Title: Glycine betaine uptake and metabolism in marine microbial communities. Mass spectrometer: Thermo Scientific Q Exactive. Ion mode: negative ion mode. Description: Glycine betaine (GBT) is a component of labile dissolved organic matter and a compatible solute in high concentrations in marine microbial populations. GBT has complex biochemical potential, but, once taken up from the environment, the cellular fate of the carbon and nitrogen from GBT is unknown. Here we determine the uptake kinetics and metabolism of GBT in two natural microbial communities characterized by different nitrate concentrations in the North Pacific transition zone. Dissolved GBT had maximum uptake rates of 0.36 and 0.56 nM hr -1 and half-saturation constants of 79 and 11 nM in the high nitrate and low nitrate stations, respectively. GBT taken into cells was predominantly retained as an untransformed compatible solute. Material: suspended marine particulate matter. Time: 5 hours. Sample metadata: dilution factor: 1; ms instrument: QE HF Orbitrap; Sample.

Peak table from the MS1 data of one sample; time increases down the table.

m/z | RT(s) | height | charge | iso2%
184.8224 | 466 | 7.6e5 | - | -
60.8695 | 466 | 6.6e5 | - | -
306.6784 | 466 | 3.6e5 | - | -
95.9790 | 466 | 1.9e5 | - | -
61.0110 | 467 | 1.9e5 | - | -
144.0558 | 467 | 1.7e5 | - | -
80.0106 | 468 | 1.8e5 | - | -
87.0188 | 468 | 1.4e5 | - | -
60.8696 | 469 | 7.3e5 | - | -
60.9574 | 471 | 2.0e5 | - | -
96.9763 | 471 | 9.8e4 | - | -
92.0494 | 471 | 1.6e5 | - | -
337.9065 | 472 | 6.7e5 | - | -
61.0173 | 474 | 6.7e5 | - | -
63.9995 | 474 | 1.6e5 | - | -
88.0028 | 474 | 1.5e5 | - | -
72.0079 | 475 | 1.5e5 | - | -
188.0926 | 475 | 1.3e5 | - | -
102.0549 | 476 | 1.4e5 | - | -
100.0393 | 476 | 1.3e5 | - | -
137.9396 | 476 | 1.1e5 | - | -
184.0854 | 477 | 3.9e5 | - | -
122.0845 | 477 | 3.2e5 | - | -
61.0273 | 477 | 3.2e5 | - | -
61.0047 | 477 | 2.8e5 | - | -
215.0740 | 477 | 2.1e5 | - | -
114.0186 | 478 | 1.7e5 | - | -
61.9985 | 479 | 1.7e5 | - | -
162.9594 | 479 | 8.4e4 | - | -
178.0716 | 479 | 8.2e4 | - | -
118.0400 | 481 | 3.8e5 | - | -
131.0354 | 481 | 3.5e5 | - | -
133.0511 | 481 | 2.1e5 | - | -
131.0834 | 481 | 2.1e5 | - | -
228.0221 | 482 | 2.0e5 | - | -
87.0076 | 482 | 1.1e5 | - | -
88.0028 | 482 | 1.1e5 | - | -
124.0506 | 483 | 2.3e5 | - | -
141.0006 | 483 | 1.3e5 | - | -
205.1595 | 484 | 1.7e5 | - | -
